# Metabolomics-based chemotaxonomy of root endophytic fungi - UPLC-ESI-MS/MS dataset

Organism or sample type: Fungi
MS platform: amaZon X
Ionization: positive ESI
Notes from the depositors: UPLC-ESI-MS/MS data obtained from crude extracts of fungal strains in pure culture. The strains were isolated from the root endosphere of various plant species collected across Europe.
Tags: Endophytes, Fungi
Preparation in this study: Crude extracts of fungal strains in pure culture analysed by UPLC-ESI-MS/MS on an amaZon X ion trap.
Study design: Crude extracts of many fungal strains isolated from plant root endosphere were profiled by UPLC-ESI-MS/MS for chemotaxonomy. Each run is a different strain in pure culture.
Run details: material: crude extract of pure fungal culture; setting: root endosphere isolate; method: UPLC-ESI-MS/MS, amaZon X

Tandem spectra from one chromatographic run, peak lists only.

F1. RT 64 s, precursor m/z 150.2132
# M/Z	I
129.9677	92
130.9554	100
132.9591	75
147.9903	96

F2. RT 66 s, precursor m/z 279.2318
# M/Z	I
120.0844	13
121.1071	12
135.0632	15
137.0683	12
149.0593	39
161.0458	14
163.1523	23
167.1893	12
205.0425	30
208.0370	57
209.0711	50
219.0530	100
220.0367	17
221.0241	15
241.0879	12
243.1740	14
245.9354	12
259.1342	50
259.9448	20
261.1029	27
263.1028	12
271.0170	14

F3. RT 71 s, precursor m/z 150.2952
# M/Z	I
129.9448	93
130.9041	70
133.0391	49
140.1160	100

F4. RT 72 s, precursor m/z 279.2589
# M/Z	I
115.0125	19
121.1113	23
135.1199	25
148.1055	15
149.0121	36
169.1518	12
176.9431	34
191.0846	14
203.0700	14
204.8983	13
206.9818	16
208.1356	90
209.0517	34
219.0507	100
220.0747	17
233.1102	49
235.1027	16
243.1031	14
259.1029	50
260.0646	29
261.1275	46
263.9908	15

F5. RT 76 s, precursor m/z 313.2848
# M/Z	I
123.1268	68
172.0800	48
173.1005	33
176.0087	43
221.2153	57
233.0148	38
239.0959	33
251.1180	34
252.0792	34
252.9396	64
255.0810	44
257.2514	88
263.1454	44
268.0709	34
269.1729	44
272.0230	34
293.0738	100
294.0734	77
295.0287	44
296.3090	35
296.9579	39
301.1497	32

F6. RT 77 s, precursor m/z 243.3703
# M/Z	I
137.0840	7
147.0219	6
149.1164	6
153.0521	9
159.2097	7
165.0301	11
166.9412	9
178.9998	6
183.0187	83
183.9794	7
197.1323	19
200.1468	7
201.2090	6
207.0416	54
208.0220	6
210.9765	9
217.0047	8
223.0562	51
223.2525	12
223.7920	8
225.0376	100
230.8791	6

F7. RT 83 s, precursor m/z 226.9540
# M/Z	I
121.0561	5
167.1148	4
169.0459	100
170.9883	6
177.0182	8
207.0444	22
207.9898	5
209.0765	23

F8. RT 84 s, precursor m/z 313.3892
# M/Z	I
123.0649	49
125.0363	58
137.0702	88
151.1798	49
206.9754	50
221.0616	42
233.1700	44
250.2255	83
251.0515	60
253.0726	60
256.0743	100
266.9708	83
270.9644	41
271.9246	71
276.9258	99
286.0869	55
289.7871	64
291.1826	44
293.8727	69
294.1725	79
295.1472	90
304.0521	41

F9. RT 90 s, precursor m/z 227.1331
# M/Z	I
169.0233	100
189.0841	4
207.0607	27
209.0725	34

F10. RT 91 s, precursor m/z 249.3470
# M/Z	I
121.0761	20
149.1524	27
155.1469	13
172.9999	21
174.9505	17
176.0217	23
177.1426	37
187.1468	26
189.0436	20
190.9809	87
201.1186	24
202.1158	18
202.9949	32
212.1220	15
213.0405	22
219.0817	17
220.1245	26
229.0588	93
229.1899	13
230.0547	62
230.9868	100
232.0882	25

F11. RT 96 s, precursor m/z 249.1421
# M/Z	I
106.9699	19
148.0954	32
158.9449	26
174.0078	27
185.9933	30
186.9051	34
190.9939	70
193.9596	22
202.8443	32
204.9089	19
205.9659	21
207.1590	34
219.0728	21
220.0157	45
229.1131	100
229.9091	20
230.9967	48
231.1238	22
232.0571	29
235.9616	23
243.9914	21
246.9291	42

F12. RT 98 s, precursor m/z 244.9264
# M/Z	I
120.0504	79
121.1326	17
136.9431	30
181.0911	51
182.8338	30
182.9977	27
184.0733	16
185.1795	18
188.8036	16
191.8970	16
197.0295	33
199.1180	56
199.9833	45
203.0848	23
215.0413	77
216.0779	19
217.0976	100
222.9614	16
225.1314	55
226.0049	85
226.9828	53
228.8076	20

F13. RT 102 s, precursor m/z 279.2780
# M/Z	I
105.0669	24
107.1385	46
121.0998	80
149.0289	69
151.0511	33
191.0276	81
204.9832	31
207.0444	28
208.0441	87
209.1300	84
214.9386	24
218.9952	100
220.9551	27
231.0794	20
234.0637	38
239.1888	32
243.2477	32
249.0130	27
259.1469	79
260.0546	32
261.0809	32
262.1634	30

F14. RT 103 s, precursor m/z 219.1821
# M/Z	I
111.0532	36
120.9643	40
147.1520	27
170.9873	99
172.8973	60
188.9886	45
190.9933	40
193.9107	30
195.9284	100
199.0461	56
201.0835	74

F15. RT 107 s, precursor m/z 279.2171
# M/Z	I
109.1279	15
121.1123	30
149.0730	29
166.1627	12
177.0025	24
179.0840	12
187.1118	12
191.0651	27
204.7709	18
205.0770	32
207.1079	18
208.0945	100
209.1121	20
219.0690	83
220.0247	16
233.0361	30
234.0161	22
237.0250	17
242.9888	16
259.0768	67
260.1024	27
261.0558	18

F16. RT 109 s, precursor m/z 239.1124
# M/Z	I
137.0969	7
165.0875	44
179.0430	62
191.0145	6
193.0430	60
195.0413	47
219.1009	16
221.0593	100

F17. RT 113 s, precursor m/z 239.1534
# M/Z	I
137.0839	7
165.0784	46
179.0424	55
193.0698	60
195.0275	43
219.1356	12
220.0049	5
221.0506	100

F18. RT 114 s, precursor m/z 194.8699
# M/Z	I
105.0844	79
111.0638	68
134.9632	54
149.0176	52
165.0072	87
175.9801	100
193.0865	96

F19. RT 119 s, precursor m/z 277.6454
# M/Z	I
128.9928	11
148.0549	21
153.0219	16
201.9306	11
207.9062	9
208.0935	44
218.9864	24
220.9427	15
232.0766	8
233.0172	100
234.1185	13
235.1488	14
241.1892	20
245.9286	10
248.8064	9
252.7757	8
258.1174	44
259.1008	77
259.7149	22
260.0408	18
260.8112	9
265.9360	20

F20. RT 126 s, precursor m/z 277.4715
# M/Z	I
144.0778	7
202.9593	10
207.1164	7
208.1301	24
213.0975	7
213.8968	9
214.1524	8
229.1468	8
230.0536	9
232.0216	9
233.0158	100
234.0131	16
236.8244	8
238.7407	10
239.9473	8
241.1347	12
245.0277	7
247.9076	11
257.2457	18
258.0212	10
259.0032	44
261.9786	7

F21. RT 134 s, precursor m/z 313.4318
# M/Z	I
121.1339	43
124.9846	45
137.1163	44
172.1639	50
219.0170	45
233.9375	100
236.0199	56
248.9542	59
254.1421	38
255.9645	88
257.1069	59
266.1481	33
267.1094	65
270.0519	57
270.7097	32
286.9272	41
294.1078	51
295.1003	86
296.3585	39
296.8033	32
299.0324	35
301.8671	38

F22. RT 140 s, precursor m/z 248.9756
# M/Z	I
148.0693	13
149.1815	21
159.0926	15
163.1157	10
176.0388	10
187.0348	10
187.1999	10
189.0705	17
199.0356	36
201.0164	33
203.0184	100
204.0537	16
207.0813	11
211.1161	34
212.9391	14
216.8263	13
219.0696	29
220.0164	11
228.9904	55
230.0078	12
232.9824	15
235.9785	18

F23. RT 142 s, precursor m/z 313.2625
# M/Z	I
123.0846	44
125.0103	37
151.1454	26
199.0364	35
216.1631	43
219.1324	40
226.9475	48
237.2296	44
239.0716	28
244.9035	100
246.2454	30
251.0519	73
255.0730	53
257.2727	33
267.0180	32
275.8574	35
292.1728	31
293.0291	34
294.1961	60
295.1045	61
297.0322	65
297.9574	35

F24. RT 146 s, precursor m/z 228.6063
# M/Z	I
109.1241	19
125.1035	54
127.0678	12
129.0515	36
139.0862	16
141.0219	11
147.0702	31
149.1045	27
151.0656	18
153.0713	38
165.0529	23
167.0376	75
169.1781	12
171.0800	19
174.9915	12
181.1341	11
183.0277	13
185.0874	27
191.0233	12
208.7714	12
209.0806	54
211.0919	100

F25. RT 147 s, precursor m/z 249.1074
# M/Z	I
121.1625	20
143.1048	31
146.9830	29
161.1010	29
175.0105	20
188.1905	18
201.0620	49
203.0039	100
204.0199	24
204.9973	42
205.9272	28
206.0567	17
211.0512	33
211.9950	54
216.7677	29
219.0643	61
220.1885	25
225.0046	19
228.9812	42
229.1852	19
231.0424	38
234.0384	26

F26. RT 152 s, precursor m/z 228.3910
# M/Z	I
109.1378	7
121.0675	14
125.1186	24
129.1314	14
135.1328	17
137.0227	9
139.1176	14
147.1113	25
149.0563	21
153.0148	10
163.0268	10
165.1328	12
167.0330	37
168.9660	10
171.0769	14
181.0862	9
183.0659	10
187.0072	9
195.1897	7
209.0799	100
210.0821	17
211.0225	37

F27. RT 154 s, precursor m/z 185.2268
# M/Z	I
117.9902	10
123.0450	11
125.0562	21
127.1155	19
137.0101	17
140.9967	22
141.9526	100
143.9291	9
154.9953	15
159.9678	37
165.1453	18
166.9629	45
168.0713	12
171.9594	26
176.9286	16
183.0861	12

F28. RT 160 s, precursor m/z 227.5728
# M/Z	I
107.0834	8
109.1452	10
113.9804	7
128.9591	7
137.1006	6
141.0518	8
153.1648	10
157.0542	6
165.0479	23
167.0180	16
170.9836	11
179.0723	9
180.0845	6
181.8031	6
183.0846	14
183.9633	9
207.2083	17
208.0137	7
209.0816	100
210.9268	6
225.7406	10
226.0100	17

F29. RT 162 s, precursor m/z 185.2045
# M/Z	I
111.1520	45
125.0565	64
136.0842	12
139.0639	43
139.9800	10
140.9471	37
141.9104	100
154.9363	14
155.1801	20
157.0537	16
159.9383	42
161.9719	23
164.8480	13
165.0253	14
167.0303	44
175.0842	25
178.8968	15
182.9919	10

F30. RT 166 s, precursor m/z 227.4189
# M/Z	I
135.0475	7
137.0156	8
139.1266	7
141.0513	14
154.9902	13
163.1601	25
164.0675	8
164.9852	8
167.1046	15
171.0677	9
181.1263	20
184.1378	11
185.8969	9
189.1468	7
189.9430	7
191.0819	8
199.2054	11
207.1117	45
207.7927	14
208.1113	16
209.1107	100
211.0915	12

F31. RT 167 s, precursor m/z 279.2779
# M/Z	I
149.0447	40
172.1331	13
173.0260	17
177.0593	26
191.0530	17
204.9251	16
205.1878	20
207.1365	16
208.1071	100
209.0356	15
219.0422	62
219.9850	35
234.0297	20
238.1844	14
245.0947	25
250.2299	14
252.0002	24
252.3015	18
255.9221	13
259.0603	22
260.1584	18
261.0679	38

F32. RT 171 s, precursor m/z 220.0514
# M/Z	I
107.0963	26
121.0711	18
145.0611	25
161.1284	100
173.0559	15
176.9462	27
191.1168	64
200.1418	15
201.0727	18
202.1004	85
209.0556	25

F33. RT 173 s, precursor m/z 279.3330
# M/Z	I
121.1264	15
135.0663	17
147.0760	39
149.0463	23
151.0276	13
179.0660	11
181.0008	18
191.1609	30
207.1557	25
208.0859	65
218.9945	100
220.0082	20
221.0530	12
232.9926	11
234.0519	15
235.0988	11
250.8430	11
258.9937	28
260.0287	27
260.2592	12
261.0769	40
263.1524	14

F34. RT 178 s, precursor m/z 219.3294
# M/Z	I
126.9598	40
139.1781	43
159.0583	64
173.0411	44
176.9441	78
189.0207	44
191.0724	68
194.2144	68
198.9537	57
200.0414	100
200.9993	39
209.2111	40
213.2408	81

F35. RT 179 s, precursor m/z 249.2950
# M/Z	I
123.1534	15
134.0182	15
139.1154	25
172.9715	27
176.9595	17
189.0114	15
203.0481	35
205.0207	15
207.2438	15
219.0231	47
220.0150	43
221.2189	26
222.9907	17
228.0022	18
229.0380	100
230.0944	28
232.0116	35
236.0089	23

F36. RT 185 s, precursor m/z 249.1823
# M/Z	I
122.0880	9
159.0406	8
177.1495	10
180.0745	100
184.8340	9
189.1780	15
205.2258	13
212.1320	10
213.2267	13
216.0531	15
218.9938	46
219.1581	12
220.0441	25
221.0553	14
226.0079	15
229.0527	30
230.0597	31
230.9960	14
231.9861	14
236.0158	11
238.0951	18

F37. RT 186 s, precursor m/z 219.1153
# M/Z	I
100.0841	26
106.0682	27
159.1298	29
173.0444	64
177.0755	44
191.0170	100
193.8657	42
199.1538	41
200.9608	43
203.0638	53
208.9801	31

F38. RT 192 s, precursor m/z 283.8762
# M/Z	I
135.1388	6
165.0124	4
167.0727	5
184.1411	6
192.1376	7
205.2374	5
212.0585	4
234.1802	7
247.2274	28
255.1486	5
264.0698	11
265.2382	46
266.1644	100
267.0864	4

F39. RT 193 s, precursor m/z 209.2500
# M/Z	I
117.0314	6
131.0035	4
135.0769	39
145.0664	10
147.0812	10
149.1001	100
153.0529	6
163.0348	24
167.1094	5
179.0919	10
186.9851	4
191.0991	64
192.0284	7
193.9428	4

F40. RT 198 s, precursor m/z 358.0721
# M/Z	I
114.1560	11
132.0907	42
133.0999	7
150.1169	29
167.0102	7
209.0563	39
285.2939	10
296.0787	21
297.1179	8
317.1292	15
338.1523	27
339.1099	13
340.1439	100
341.1294	18

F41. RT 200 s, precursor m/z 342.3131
# M/Z	I
134.0516	100
135.0526	15
209.0903	23
210.0708	8
211.0710	6
217.9854	7
226.0190	5
244.1204	6
266.2226	6
297.0400	8
298.0696	7
298.8419	5
304.8658	11
307.1105	35
311.1245	11
314.2704	5
320.1538	5
322.2213	34
323.0905	32
323.3421	11
324.2089	15
325.1275	23

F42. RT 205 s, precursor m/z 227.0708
# M/Z	I
110.9857	7
113.0729	5
139.0835	8
141.0561	20
151.0295	8
153.1190	6
154.9842	12
165.0455	5
167.0414	21
169.0559	5
171.2126	5
179.0761	9
181.0363	21
183.1280	7
189.0365	5
191.0474	9
197.0268	10
207.0634	26
209.0136	100
209.2254	9
210.8703	4

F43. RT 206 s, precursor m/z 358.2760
# M/Z	I
150.0406	100
151.0977	6
208.9964	7
251.1385	5
269.1955	4
285.3068	24
295.1351	6
310.0711	7
311.1750	8
312.1336	6
313.0883	7
313.9428	7
327.1669	5
328.1582	5
338.1405	11
339.0174	10
339.2044	4
340.1885	21
341.0285	5

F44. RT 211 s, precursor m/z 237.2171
# M/Z	I
111.0641	11
119.1165	6
135.1097	8
137.0775	51
139.0650	29
145.0358	6
147.0620	10
149.0078	40
151.1130	13
153.0073	5
163.0255	4
165.0036	17
167.1227	8
177.0356	9
179.0271	8
191.0668	11
193.0057	100
195.0421	5
219.0431	8

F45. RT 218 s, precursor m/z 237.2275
# M/Z	I
118.9987	7
121.1256	4
123.0035	11
135.0726	4
137.0645	50
139.0184	33
147.1389	18
149.0009	47
151.0836	10
153.0531	10
163.0179	9
165.0587	18
167.0975	7
174.9894	8
176.9922	6
191.0810	8
193.0141	100
194.9813	6
209.1039	7
218.9885	5

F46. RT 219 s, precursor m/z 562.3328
# M/Z	I
359.0209	19
442.9737	15
446.9285	100
447.9495	27
456.9534	14
463.7871	11
471.0849	10
471.8694	8
485.0441	23
485.8967	9
486.9823	71
488.0120	22
496.9267	16
503.9534	78
504.9326	10
515.0185	75
516.0712	30
527.0334	12
528.9460	13
544.0286	33
544.7390	9
547.0275	10

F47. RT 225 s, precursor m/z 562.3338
# M/Z	I
275.0691	47
309.1040	60
310.0864	16
311.1691	21
446.9309	100
447.9865	26
457.0557	28
471.0146	19
486.9973	49
487.9803	19
497.0385	25
501.0438	18
504.0040	79
504.9643	39
515.0258	72
516.0277	37
517.0280	17
526.9808	30
528.9949	24
543.0602	19
543.9965	29
545.0228	36

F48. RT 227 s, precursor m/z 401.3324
# M/Z	I
133.0965	38
145.1364	37
189.1011	21
194.1021	31
207.0757	34
237.0323	65
251.0668	25
287.9479	21
323.0395	19
339.9892	100
342.0723	27
343.8813	35
356.0919	18
358.1042	26
358.8181	20
359.8583	23
382.0184	19
383.0490	29
384.1203	36
385.1369	32
391.0948	22
392.0154	34

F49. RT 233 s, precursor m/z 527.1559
# M/Z	I
244.0919	47
274.9986	100
302.0914	42
415.0388	27
437.1003	25
462.0650	29
463.1441	29
464.1263	25
465.0521	43
467.9366	25
481.9624	26
490.0699	28
491.0439	74
495.0881	32
500.1850	29
505.9533	30
507.1404	26
508.0355	56
508.3929	41
509.2173	98
510.0891	54
518.8012	27

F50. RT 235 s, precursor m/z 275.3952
# M/Z	I
144.0643	58
145.0536	50
165.0468	21
187.8032	30
191.1154	25
195.1174	27
210.9595	21
224.8350	21
229.0730	38
231.0592	23
232.0544	32
236.9477	24
239.1199	39
244.0414	24
246.1794	25
255.1588	100
256.0552	67
257.0786	48
258.0648	25
263.9873	20

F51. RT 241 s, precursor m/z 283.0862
# M/Z	I
150.0527	34
162.8681	37
165.1346	37
167.1494	27
178.8981	26
183.0711	25
188.1196	28
208.9283	28
221.1302	44
223.0697	88
233.0824	36
238.0605	62
239.0260	47
247.1717	68
253.1581	26
254.0004	56
263.1904	66
265.0569	100
266.1244	35
266.7407	58
270.8032	32
279.3244	27

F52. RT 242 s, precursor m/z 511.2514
# M/Z	I
263.0181	75
283.1004	22
312.3007	27
333.1556	24
361.0844	24
379.0523	26
390.1071	35
396.4299	23
405.1125	25
420.0787	36
424.1231	34
446.9899	45
449.1756	23
465.1419	22
467.1861	100
473.1043	26
475.0084	37
492.1517	70
492.5199	29
493.1221	65
494.1302	44
494.3334	28

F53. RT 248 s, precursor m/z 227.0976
# M/Z	I
165.0815	8
167.0814	7
183.0511	100
207.1105	12
209.1087	15

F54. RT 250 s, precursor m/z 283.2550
# M/Z	I
139.0310	5
177.1866	4
193.0651	5
203.1813	5
205.0442	5
221.0740	100
222.0698	5
223.0980	13
235.0319	5
237.0549	11
247.1888	12
265.0657	26
265.3007	6

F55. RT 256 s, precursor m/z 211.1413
# M/Z	I
105.0841	14
121.0848	21
123.0403	36
133.1175	19
136.9909	32
147.1528	29
149.0916	48
150.0841	26
151.0210	14
163.0008	12
165.0401	85
167.0786	98
168.9833	18
169.1860	18
177.0421	22
179.1782	26
185.9909	17
191.0526	54
192.1106	20
193.1156	100
193.9907	22
195.1462	16

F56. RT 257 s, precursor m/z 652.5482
# M/Z	I
244.0950	74
245.0482	6
409.2038	6
440.2224	100
441.1796	15

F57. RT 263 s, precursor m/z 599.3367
# M/Z	I
340.9749	26
345.1269	21
360.0781	29
386.1462	18
387.9536	23
463.0220	20
469.4608	23
471.3068	33
484.1515	18
493.2794	29
535.0571	75
537.0097	21
552.3947	21
553.8736	18
555.2122	100
555.3544	24
556.2538	24
561.1437	22
581.3042	46
582.2027	37
583.2064	25
587.8031	21

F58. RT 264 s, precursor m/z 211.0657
# M/Z	I
105.0784	10
122.1633	18
123.1060	15
131.0659	30
139.0352	15
163.0777	50
164.0340	22
164.9034	34
167.0228	43
168.1155	13
177.8656	17
191.1013	100
192.1444	20
193.0710	32
202.0529	12

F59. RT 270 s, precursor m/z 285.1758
# M/Z	I
139.1208	24
141.0512	5
167.0715	10
169.0958	21
181.0462	7
183.0651	83
195.0943	62
196.1323	8
197.0369	27
205.0695	100
206.1021	10
207.0789	22
219.0902	55
221.0898	11
223.0645	43
225.0761	54
237.1121	67
238.0694	7
249.0749	18
267.0731	48
268.0871	7
273.0761	6

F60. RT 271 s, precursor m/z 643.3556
# M/Z	I
260.1165	33
283.8370	33
303.9257	54
360.0236	59
383.8700	58
384.3663	38
386.0740	69
405.0548	63
408.2106	56
444.7464	33
499.1155	34
511.0530	33
547.0422	34
549.0219	59
553.4793	36
572.5529	39
586.0529	37
599.2700	100
612.4288	52
623.9694	61
624.2646	42
633.6780	51
